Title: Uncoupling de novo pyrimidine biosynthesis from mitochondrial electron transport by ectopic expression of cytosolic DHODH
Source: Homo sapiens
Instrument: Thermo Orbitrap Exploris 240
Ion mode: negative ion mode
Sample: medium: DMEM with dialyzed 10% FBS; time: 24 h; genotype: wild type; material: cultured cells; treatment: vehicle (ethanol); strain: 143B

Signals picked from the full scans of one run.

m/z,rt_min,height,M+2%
162.960,14.10,1.8e6,-
426.849,14.10,1.1e6,-
558.795,14.10,8.6e5,-
452.831,14.10,7.3e5,-
61.000,14.10,5.7e5,-
505.813,14.10,5.3e5,-
472.827,14.10,4.5e5,-
116.929,14.10,4.1e5,-
631.774,14.10,3.4e5,-
611.777,14.10,3.2e5,-
61.005,14.10,2.3e5,-
199.000,14.10,1.9e5,-
224.166,14.10,1.7e5,-
185.155,14.10,1.3e5,-
122.968,14.11,1.7e6,-
188.939,14.11,1.2e6,-
373.867,14.11,8.2e5,-
664.760,14.11,5.6e5,-
764.738,14.11,3.7e5,-
678.091,14.11,3.6e5,-
404.869,14.11,3.5e5,-
665.438,14.13,4.3e5,-
627.787,14.13,2.8e5,-
733.751,14.13,2.5e5,-
711.756,14.15,6.5e5,-
744.742,14.15,6.2e5,-
605.792,14.15,6.1e5,-
850.706,14.15,3.2e5,-
680.769,14.15,2.5e5,-
88.004,14.15,2.3e5,-
89.043,14.15,1.4e5,-
771.403,14.16,4.3e5,-
271.228,14.16,1.9e5,-
749.413,14.18,4.2e5,-
144.975,14.19,2.3e6,-
236.931,14.19,1.2e6,-
128.997,14.21,2.4e5,-
258.913,14.22,1.6e6,-
342.895,14.22,6.4e5,-
220.919,14.24,2.6e5,-
60.994,14.26,2.0e6,-
60.995,14.26,1.5e6,-
364.877,14.26,1.1e6,-
180.926,14.27,1.0e6,-
60.996,14.27,7.8e5,-
100.217,14.27,3.2e5,-
338.897,14.27,2.5e5,-
521.822,14.29,7.5e5,-
246.898,14.29,5.9e5,-
373.867,14.30,1.5e6,-
430.849,14.30,9.6e5,-
536.813,14.30,8.3e5,-
392.854,14.30,7.7e5,-
83.724,14.30,3.6e5,-
352.861,14.32,7.8e5,-
91.637,14.32,7.3e5,-
79.863,14.32,6.3e5,-
458.826,14.32,4.9e5,-
287.899,14.32,3.5e5,-
470.841,14.33,1.2e6,-
638.778,14.33,9.9e5,-
73.976,14.33,7.9e5,-
228.938,14.33,6.6e5,-
288.888,14.33,3.3e5,-
70.311,14.35,9.6e5,-
286.890,14.35,8.2e5,-
100.218,14.35,6.3e5,-
771.403,14.35,5.5e5,-
349.389,14.36,7.3e5,-
711.756,14.36,6.4e5,-
400.882,14.38,1.2e6,-
716.788,14.38,1.0e6,-
190.944,14.38,7.2e5,-
228.924,14.39,1.4e6,-
780.763,14.39,1.4e6,-
334.883,14.39,1.2e6,-
294.893,14.39,7.0e5,-
185.971,14.39,6.7e5,-
537.832,14.39,6.6e5,-
298.906,14.39,6.5e5,-
218.921,14.39,5.5e5,-
895.368,14.41,1.7e6,-
420.864,14.41,1.5e6,-
845.391,14.41,1.2e6,-
655.790,14.41,9.3e5,-
814.236,14.41,7.6e5,-
579.796,14.41,6.0e5,-
74.962,14.41,4.7e5,-
167.961,14.41,4.6e5,-
676.112,14.43,1.4e6,-
661.449,14.43,1.4e6,-
76.198,14.43,1.3e6,-
585.796,14.43,1.1e6,-
795.415,14.43,1.0e6,-
145.984,14.44,1.3e6,-
186.972,14.44,7.2e5,-
793.243,14.44,6.2e5,-
356.903,14.44,4.5e5,-
73.726,14.44,4.2e5,-
272.922,14.46,2.0e6,-
335.398,14.46,2.0e6,-
614.801,14.46,1.9e6,-
746.755,14.46,1.8e6,-
823.411,14.46,1.4e6,-
621.814,14.46,1.1e6,-
760.094,14.46,1.1e6,-
315.402,14.46,1.1e6,-
725.768,14.46,6.2e5,-
602.808,14.46,6.0e5,-
367.896,14.46,5.9e5,-
697.279,14.46,5.5e5,-
446.845,14.47,1.7e6,-
454.351,14.47,1.4e6,-
788.089,14.47,1.4e6,-
378.885,14.47,1.3e6,-
747.089,14.47,1.1e6,-
691.760,14.47,9.8e5,-
100.218,14.47,8.7e5,-
803.245,14.47,8.3e5,-
83.724,14.47,7.8e5,-
85.750,14.47,7.3e5,-
561.318,14.47,6.4e5,-
82.975,14.47,5.8e5,-
102.990,14.47,5.7e5,-
559.800,14.47,4.9e5,-
91.971,14.47,4.6e5,-
83.787,14.47,3.6e5,-
754.750,14.49,2.1e6,-
774.749,14.49,2.0e6,-
866.716,14.49,2.0e6,-
354.892,14.49,1.9e6,-
548.829,14.49,1.3e6,-
692.781,14.49,1.2e6,-
547.326,14.49,1.1e6,-
626.127,14.49,9.9e5,-
708.772,14.49,8.8e5,-
586.817,14.49,8.2e5,-
782.412,14.49,7.0e5,-
644.298,14.49,5.1e5,-
810.071,14.50,1.7e6,-
70.311,14.50,1.6e6,-
826.729,14.50,1.5e6,-
226.864,14.50,1.5e6,-
270.929,14.50,1.4e6,-
303.909,14.50,1.3e6,-
689.452,14.50,1.1e6,-
817.732,14.50,1.0e6,-
64.424,14.50,1.0e6,-
668.785,14.50,6.0e5,-
124.972,14.50,6.0e5,-
82.975,14.50,5.5e5,-
75.938,14.50,4.5e5,-
838.391,14.52,2.2e6,-
79.863,14.52,2.0e6,-
60.759,14.52,1.8e6,-
878.209,14.52,1.7e6,-
719.429,14.52,1.6e6,-
76.198,14.52,1.6e6,-
782.076,14.52,1.6e6,-
790.072,14.52,1.6e6,-
705.771,14.52,1.3e6,-
873.712,14.52,1.2e6,-
895.702,14.52,1.1e6,-
697.105,14.52,1.0e6,-
552.810,14.52,9.7e5,-
764.738,14.52,7.6e5,-
780.744,14.52,7.5e5,-
853.054,14.52,7.3e5,-
674.780,14.52,6.8e5,-
778.749,14.52,5.3e5,-
864.717,14.53,2.3e6,-
767.748,14.53,2.1e6,-
73.976,14.53,1.9e6,-
655.289,14.53,1.7e6,-
479.831,14.53,1.7e6,-
860.715,14.53,1.6e6,-
711.433,14.53,1.6e6,-
727.779,14.53,1.6e6,-
855.725,14.53,1.5e6,-
717.446,14.53,1.4e6,-
758.777,14.53,1.3e6,-
296.908,14.53,1.3e6,-
245.958,14.53,1.3e6,-
674.796,14.53,1.2e6,-
816.082,14.53,1.1e6,-
658.774,14.53,1.0e6,-
851.405,14.53,1.0e6,-
165.973,14.53,8.7e5,-
811.761,14.53,7.8e5,-
141.982,14.53,4.7e5,-
704.106,14.55,2.2e6,-
269.928,14.55,2.2e6,-
724.773,14.55,2.2e6,-
387.878,14.55,2.1e6,-
91.637,14.55,1.8e6,-
62.202,14.55,1.5e6,-
82.085,14.55,1.0e6,-
499.827,14.55,9.5e5,-
605.792,14.55,9.1e5,-
648.452,14.55,8.8e5,-
797.725,14.55,8.1e5,-
744.742,14.55,6.9e5,-
87.972,14.55,6.7e5,-
242.945,14.55,6.1e5,-
481.856,14.55,5.6e5,-
208.954,14.55,5.6e5,-
72.755,14.55,5.2e5,-
711.757,14.55,5.2e5,-
93.859,14.55,4.2e5,-
110.216,14.55,3.6e5,-
825.059,14.57,2.3e6,-
547.828,14.57,2.2e6,-
60.009,14.57,2.1e6,-
100.002,14.57,2.0e6,-
527.330,14.57,1.6e6,-
483.866,14.57,1.3e6,-
830.737,14.57,1.3e6,-
228.939,14.57,1.2e6,-
752.767,14.57,1.2e6,-
761.254,14.57,1.1e6,-
340.881,14.57,1.1e6,-
708.271,14.57,1.1e6,-
822.752,14.57,9.9e5,-
697.439,14.57,9.8e5,-
663.806,14.57,8.8e5,-
700.760,14.57,7.2e5,-
537.832,14.57,6.6e5,-
389.876,14.57,4.7e5,-
769.770,14.58,2.0e6,-
860.381,14.58,1.7e6,-
803.403,14.58,1.6e6,-
833.743,14.58,1.2e6,-
161.976,14.58,1.2e6,-
207.953,14.58,9.3e5,-
162.965,14.58,8.6e5,-
188.937,14.58,7.5e5,-
402.371,14.58,6.7e5,-
83.724,14.58,5.9e5,-
142.982,14.58,5.5e5,-
521.822,14.58,5.2e5,-
739.427,14.60,2.1e6,-
732.760,14.60,1.7e6,-
811.735,14.60,1.5e6,-
226.861,14.60,1.3e6,-
830.050,14.60,1.3e6,-
323.905,14.60,9.9e5,-
179.987,14.60,9.6e5,-
720.765,14.60,8.4e5,-
579.823,14.60,7.7e5,-
367.896,14.60,4.9e5,-
759.407,14.61,1.9e6,-
845.724,14.61,1.4e6,-
737.417,14.61,1.2e6,-
228.925,14.61,1.0e6,-
602.307,14.61,6.5e5,-
78.959,14.61,4.4e5,-
255.229,14.61,4.2e5,-
609.792,14.63,1.4e6,-
821.721,14.63,1.3e6,-
426.849,14.63,1.3e6,-
702.095,14.63,8.5e5,-
750.762,14.63,6.8e5,-
186.972,14.63,5.1e5,-
139.994,14.63,5.0e5,-
752.080,14.63,5.0e5,-
369.385,14.63,4.3e5,-
795.062,14.63,3.8e5,-
799.725,14.64,2.2e6,-
794.728,14.64,1.6e6,-
865.371,14.64,1.6e6,-
189.943,14.64,1.4e6,-
688.764,14.64,1.4e6,-
768.739,14.64,1.3e6,-
808.059,14.64,1.3e6,-
885.694,14.64,1.2e6,-
715.756,14.64,1.1e6,-
810.729,14.64,1.0e6,-
588.299,14.64,8.1e5,-
568.832,14.64,5.6e5,-
662.774,14.66,2.0e6,-
534.815,14.66,1.6e6,-
843.380,14.66,1.5e6,-
409.356,14.66,1.5e6,-
852.716,14.66,1.3e6,-
807.712,14.66,1.2e6,-
704.766,14.66,1.1e6,-
621.285,14.66,1.0e6,-
641.281,14.66,8.9e5,-
554.811,14.66,8.4e5,-
780.231,14.66,8.1e5,-
757.748,14.66,7.8e5,-
613.781,14.66,4.2e5,-
754.730,14.67,2.1e6,-
302.891,14.67,1.7e6,-
787.717,14.67,1.5e6,-
376.370,14.67,1.4e6,-
668.763,14.67,1.3e6,-
674.267,14.67,1.1e6,-
723.744,14.67,1.0e6,-
694.263,14.67,1.0e6,-
568.303,14.67,9.5e5,-
670.761,14.67,7.7e5,-
747.246,14.67,7.4e5,-
742.741,14.67,6.4e5,-
848.685,14.67,3.9e5,-
69.864,14.67,3.9e5,-
180.926,14.67,3.2e5,-
500.824,14.69,2.4e6,-
595.784,14.69,2.2e6,-
575.788,14.69,2.1e6,-
727.249,14.69,1.0e6,-
364.858,14.69,7.9e5,-
629.272,14.69,6.5e5,-
401.850,14.69,6.3e5,-
514.819,14.69,4.3e5,-
322.887,14.69,4.2e5,-
62.534,14.69,3.0e5,-
286.896,14.69,2.7e5,-
648.766,14.70,2.2e6,-
636.757,14.70,2.2e6,-
856.673,14.70,2.1e6,-
469.824,14.70,1.9e6,-
742.721,14.70,1.8e6,-
656.753,14.70,1.8e6,-
697.726,14.70,1.5e6,-
356.374,14.70,1.4e6,-
583.775,14.70,1.4e6,-
417.343,14.70,1.1e6,-
795.703,14.70,1.1e6,-
709.736,14.70,9.9e5,-
542.802,14.70,9.3e5,-
717.722,14.70,8.3e5,-
762.716,14.70,8.3e5,-
606.788,14.70,6.9e5,-
803.690,14.70,5.0e5,-
123.971,14.70,4.6e5,-
708.755,14.70,4.3e5,-
728.727,14.70,3.6e5,-
384.357,14.70,3.5e5,-
206.917,14.70,3.3e5,-
750.708,14.72,2.1e6,-
328.888,14.72,1.6e6,-
603.771,14.72,1.5e6,-
477.811,14.72,1.3e6,-
591.762,14.72,1.0e6,-
222.924,14.72,9.8e5,-
611.758,14.72,9.7e5,-
664.740,14.72,9.0e5,-
684.736,14.72,7.5e5,-
678.749,14.72,7.1e5,-
705.713,14.72,6.4e5,-
625.766,14.72,6.2e5,-
725.709,14.72,6.1e5,-
580.770,14.72,5.6e5,-
364.361,14.72,5.4e5,-
811.677,14.72,3.3e5,-
314.880,14.72,2.8e5,-
790.701,14.72,2.6e5,-
206.911,14.74,2.2e6,-
516.798,14.74,1.5e6,-
766.682,14.74,1.2e6,-
619.745,14.74,1.0e6,-
872.647,14.74,9.0e5,-
379.833,14.74,7.7e5,-
622.762,14.74,6.6e5,-
425.330,14.74,6.0e5,-
758.695,14.74,5.7e5,-
599.749,14.74,5.5e5,-
686.735,14.74,5.1e5,-
768.681,14.74,4.8e5,-
380.851,14.74,4.3e5,-
409.837,14.74,4.1e5,-
358.856,14.74,4.1e5,-
446.822,14.74,4.1e5,-
694.723,14.74,3.8e5,-
778.692,14.74,3.4e5,-
874.646,14.74,2.9e5,-
371.846,14.75,2.4e6,-
660.718,14.75,2.4e6,19
594.746,14.75,1.8e6,-
180.932,14.75,1.4e6,-
391.842,14.75,1.4e6,-
532.772,14.75,1.2e6,-
474.806,14.75,1.1e6,-
485.797,14.75,1.0e6,-
140.940,14.75,9.8e5,-
288.896,14.75,8.5e5,-
652.731,14.75,8.1e5,-
410.833,14.75,7.1e5,-
888.620,14.75,5.1e5,-
680.714,14.75,4.8e5,-
394.859,14.75,4.5e5,-
646.743,14.75,4.2e5,-
702.709,14.75,4.0e5,-
89.024,14.75,3.8e5,-
641.740,14.75,3.2e5,-
486.815,14.75,2.8e5,-
180.938,14.75,2.5e5,-
574.750,14.75,2.4e5,-
782.657,14.77,9.3e5,-
